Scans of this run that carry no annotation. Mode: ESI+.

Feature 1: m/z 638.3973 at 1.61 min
104.1068 1
125.0023 1
184.0735 21
459.2512 2
478.2487 1
478.2752 2
496.3461 10
518.3118 2
518.3375 3
534.2881 16
578.3159 1
580.3489 4
580.3715 4
595.1874 1
620.3857 1
621.3071 2
638.3995 100

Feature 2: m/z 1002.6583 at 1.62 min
496.3379 21
518.3212 12
991.6721 90
992.6759 7
1002.6578 100

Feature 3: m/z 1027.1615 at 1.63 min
459.2497 4
460.2516 1
485.2500 1
496.3436 5
518.3204 42
519.3247 9
534.3049 1
544.3375 9
545.3412 3
991.6502 5
992.6863 2
1013.6603 54
1014.6565 43
1027.1630 100

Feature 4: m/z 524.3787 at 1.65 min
86.0966 3
104.1068 4
124.9984 4
184.0728 100
185.0756 42
186.0772 28
506.3514 21

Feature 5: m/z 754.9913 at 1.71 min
104.1068 3
184.0736 5
459.2482 15
478.3295 4
496.3368 67
518.3209 100
519.3259 3
754.9907 23

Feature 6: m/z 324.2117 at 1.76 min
88.1179 4
111.0791 2
115.0738 5
149.0220 83
155.0123 10
205.0839 17
205.0955 9
223.1103 9
223.1387 6
240.1183 22
264.0853 7
271.2364 7
279.0910 24
279.1599 100
282.9796 22
289.1677 34
289.2607 10
307.1755 4
307.2225 4

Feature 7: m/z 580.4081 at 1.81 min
104.1077 2
184.0734 11
504.3445 8
522.3550 100
580.4070 14

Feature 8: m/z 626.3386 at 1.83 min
104.1076 3
184.0731 2
463.2187 22
485.2635 29
544.3353 100
566.3174 13
568.3410 9
626.3385 88

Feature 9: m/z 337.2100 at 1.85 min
57.0741 2
59.0626 100
89.0600 9
133.0847 5
151.0962 46
151.1442 2
152.0988 19
254.1585 2
279.0928 4
319.1950 15
320.2867 19
337.2121 59

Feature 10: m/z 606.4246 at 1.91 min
184.0727 50
325.2121 23
326.2141 22
530.3640 4
548.3704 100

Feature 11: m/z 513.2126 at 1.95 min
184.0745 2
457.1524 100
513.2155 42

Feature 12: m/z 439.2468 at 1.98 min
59.0617 2
101.0240 2
107.0877 2
119.0856 3
129.0532 2
133.0659 5
133.0961 2
135.0796 8
149.0934 2
159.1149 3
161.1316 4
171.1178 3
199.1076 4
207.1043 5
239.1454 4
240.1513 2
263.1260 6
267.2844 3
285.3002 3
305.1758 2
319.1949 80
320.1961 5
320.2137 2
379.2160 17
422.3522 4
439.2462 100

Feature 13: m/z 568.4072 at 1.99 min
104.1066 2
184.0728 11
492.3423 7
510.3549 100
568.4103 15

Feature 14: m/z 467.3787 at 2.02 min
59.0626 27
189.0718 3
301.1384 1
325.2111 2
404.3459 1
404.3655 4
414.3446 5
450.3554 5
467.3838 100

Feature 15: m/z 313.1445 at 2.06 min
59.0637 5
62.9833 3
91.0542 65
102.0900 2
121.0330 6
149.0234 100
170.1100 3
205.0880 36
212.1254 3
239.0776 9
271.9358 6
295.2522 6
295.2643 6

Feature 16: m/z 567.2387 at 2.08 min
59.0621 10
104.1093 1
385.2750 1
403.2801 1
403.2981 1
447.2790 15
464.2245 1
507.2782 1
507.2961 1
507.3240 5
508.2423 2
508.2585 2
509.3779 2
523.1953 1
526.2312 11
567.2385 100

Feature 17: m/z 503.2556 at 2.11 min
83.0517 5
171.1176 3
175.0123 4
227.0462 9
257.0633 5
283.1082 7
313.1194 40
369.1818 5
447.1921 56
501.7239 7
503.2545 100

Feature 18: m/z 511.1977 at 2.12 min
86.0968 1
104.1066 7
105.1108 1
124.9990 2
184.0726 34
185.0747 9
327.2919 1
328.2850 1
328.3009 2
455.1384 43
493.3484 15
511.2000 100

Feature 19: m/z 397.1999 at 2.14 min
91.0546 1
95.0507 1
117.0718 1
119.0849 36
133.0632 4
134.0898 1
135.0845 2
145.1061 1
157.0967 1
169.0984 1
171.1196 1
197.1257 2
198.1298 2
199.1071 3
204.1845 1
207.1014 2
242.2044 1
263.1262 16
270.2322 1
287.2328 2
288.2410 2
296.1956 3
356.2349 2
362.2789 1
379.3436 2
380.2878 7
380.3239 3
397.1985 100

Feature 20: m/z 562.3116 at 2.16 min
74.0975 3
119.0873 3
133.0637 1
162.9576 2
263.1313 1
307.1223 1
341.3132 1
397.2018 1
411.1772 1
433.1543 1
452.1760 1
503.2541 11
506.2754 1
506.2947 1
531.2768 11
545.2755 1
545.2947 1
560.5400 1
562.3201 100

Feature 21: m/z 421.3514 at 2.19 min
89.0595 13
89.1149 10
105.0710 7
123.0763 8
131.0895 15
133.0907 21
143.0923 10
143.1160 8
145.1045 17
146.1082 8
149.0995 6
163.1135 6
163.1498 10
172.1198 7
177.1162 13
185.1367 7
195.1185 9
239.1473 100
256.9971 16
336.2075 12
338.9628 25
339.1486 12
361.1818 10
361.2073 6
361.2256 16
403.3233 7
404.2787 17
404.2957 32

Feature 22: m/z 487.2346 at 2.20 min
151.0497 4
197.0142 1
217.0997 11
235.1087 24
281.0708 18
427.2143 1
451.1992 1
469.2343 1
485.6845 1
487.2372 100

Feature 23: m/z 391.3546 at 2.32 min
59.0625 12
71.0862 3
113.1347 3
121.0283 3
149.0222 100
167.0328 14
279.1598 8
391.3554 28

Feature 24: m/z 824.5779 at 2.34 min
465.2344 14
487.2789 11
546.3536 64
568.3354 8
824.5752 100

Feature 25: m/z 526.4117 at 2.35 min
86.0974 4
104.1076 27
105.1106 11
106.1129 3
125.0000 6
166.0622 2
184.0735 100
185.0766 51
186.0776 35
258.1114 2
259.1128 2
342.3141 3
343.3127 7
449.2928 4
506.3624 4
508.3693 85
524.7057 8

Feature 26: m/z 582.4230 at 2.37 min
104.1072 3
184.0734 11
506.3627 9
524.3729 100
582.4274 14

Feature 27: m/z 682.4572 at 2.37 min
104.1073 4
447.2153 2
506.2945 5
543.3430 4
554.3389 34
562.3212 5
605.1945 2
622.3426 100
682.4555 11

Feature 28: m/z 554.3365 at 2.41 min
86.0955 3
104.1069 17
184.0722 4
203.0068 9
262.0808 7
294.9105 3
355.0635 2
371.1074 2
377.0834 2
377.1076 4
443.2503 4
447.2529 2
454.0362 4
487.2653 12
487.2924 14
496.3457 20
496.3800 2
503.2682 4
506.2854 3
537.1929 3
537.2217 3
537.4589 4
546.3484 70
552.5958 4
554.3351 100

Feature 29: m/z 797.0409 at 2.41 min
104.1061 3
184.0732 4
487.2795 16
506.3633 4
524.3719 74
546.3522 100
547.3635 2
797.0395 22

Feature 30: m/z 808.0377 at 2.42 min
487.2794 18
546.3532 100
547.3536 2
808.0345 30

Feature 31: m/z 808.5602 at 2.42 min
104.1057 2
487.2766 21
488.2859 6
543.3475 2
546.3545 100
547.3562 51

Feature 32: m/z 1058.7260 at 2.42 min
524.3712 18
546.3484 10
1047.7388 100
1048.7363 6
1058.7244 82

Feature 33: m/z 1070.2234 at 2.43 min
487.2788 20
488.2830 5
546.3530 93
547.3562 36
1070.2201 100

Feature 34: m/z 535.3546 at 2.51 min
104.1072 8
184.0726 12
341.3049 4
487.2797 29
490.3116 5
506.3609 16
524.3712 100
526.3489 2
535.3565 75

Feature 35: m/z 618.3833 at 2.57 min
88.0776 2
88.1120 21
119.0885 1
340.2614 1
455.3647 1
531.2677 4
531.2987 2
556.2892 1
559.1679 4
601.3114 1
601.3450 1
616.4238 1
618.3770 100

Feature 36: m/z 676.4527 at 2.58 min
184.0723 12
616.1772 100
676.4524 72

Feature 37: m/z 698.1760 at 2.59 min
521.1429 2
525.1816 3
526.1856 5
581.2438 7
582.2437 29
594.1708 3
637.3033 12
638.1600 16
638.3095 100
656.1666 2
698.1824 11

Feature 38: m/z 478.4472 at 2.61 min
88.1126 81
437.2076 7
461.3698 5
478.4438 100

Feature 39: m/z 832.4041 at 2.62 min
184.0716 2
196.0951 3
196.1415 3
531.2933 4
553.2564 45
553.3072 3
554.2600 100
659.2786 12
659.3126 4
660.2891 4
802.4073 4
802.4457 2
832.4153 17

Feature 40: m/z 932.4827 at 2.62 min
279.1588 2
581.2446 9
637.3065 100
654.3327 52
932.4886 15

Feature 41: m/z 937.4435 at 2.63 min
301.1411 40
583.3894 2
637.3063 4
659.2889 100
937.4415 94

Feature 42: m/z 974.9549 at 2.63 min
581.2413 10
637.3053 100
638.3087 10
639.3147 5
640.3165 3
654.3309 25
655.3355 3
656.3333 2
659.2871 69
660.2937 4
966.4471 5
974.9620 97

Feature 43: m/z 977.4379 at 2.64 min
638.3075 2
659.2885 96
660.2899 7
977.4387 100

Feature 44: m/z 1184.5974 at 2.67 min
119.0852 2
397.2004 6
411.1795 3
531.2746 100
548.3013 16
637.3062 6
654.3322 3
1184.6028 41

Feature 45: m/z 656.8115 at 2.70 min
337.0208 2
393.0857 2
525.1777 6
526.1849 5
527.1857 8
581.2420 29
582.2446 9
583.2479 38
584.2520 3
637.3048 87
638.3115 3
639.3127 100
640.3140 14
648.2983 4
654.3262 17
656.8089 33

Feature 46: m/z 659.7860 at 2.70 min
642.3172 4
659.7858 100

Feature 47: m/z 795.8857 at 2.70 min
279.1602 2
301.1405 23
525.1749 3
581.2425 16
637.3048 100
638.3260 4
639.3021 3
654.3301 34
656.8140 10
659.2796 80
660.3226 3
735.2744 39
736.2823 65
754.2789 5
795.8777 21

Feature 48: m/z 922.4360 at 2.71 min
269.2165 3
285.1308 5
285.1577 4
286.1398 4
286.1720 5
286.2438 2
286.3086 2
531.2728 28
532.2794 19
546.3399 3
548.2935 4
553.2563 69
554.2620 30
581.2598 6
637.3080 100
638.3073 28
643.3135 3
644.2968 2
654.3318 34
655.3124 5
655.3480 13
656.7644 2
659.2897 39
660.2899 22
855.3489 3
862.3219 3
892.3877 4

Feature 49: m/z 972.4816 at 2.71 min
581.2427 13
637.3061 100
638.3113 8
654.3329 44
655.3362 2
972.4832 34

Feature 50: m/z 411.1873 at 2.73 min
59.0621 3
109.1023 4
133.0654 28
196.1188 7
309.2069 34
310.2155 100
327.2204 3
328.2133 7
328.2309 5
349.2010 11
351.2322 5
370.2106 4
370.2333 18
394.3417 15
394.3552 6
411.1841 75

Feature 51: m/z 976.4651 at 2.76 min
339.1734 4
340.1754 3
379.2787 2
637.2865 12
637.3119 20
638.2803 10
638.3096 19
639.3149 23
654.3572 5
655.3524 5
659.2643 6
659.2884 33
659.3213 4
660.2839 18
660.3085 10
661.2743 12
662.2752 6
695.3503 7
696.3400 3
735.3063 2
884.3685 3
914.4007 6
916.4035 13
916.5765 3
932.3815 3
945.2772 5
967.9493 4
976.4684 100

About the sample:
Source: Mus musculus
Run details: time: 24 weeks of age; strain: C57BL/6; treatment: high-fat diet plus streptozotocin; material: plasma
Dataset: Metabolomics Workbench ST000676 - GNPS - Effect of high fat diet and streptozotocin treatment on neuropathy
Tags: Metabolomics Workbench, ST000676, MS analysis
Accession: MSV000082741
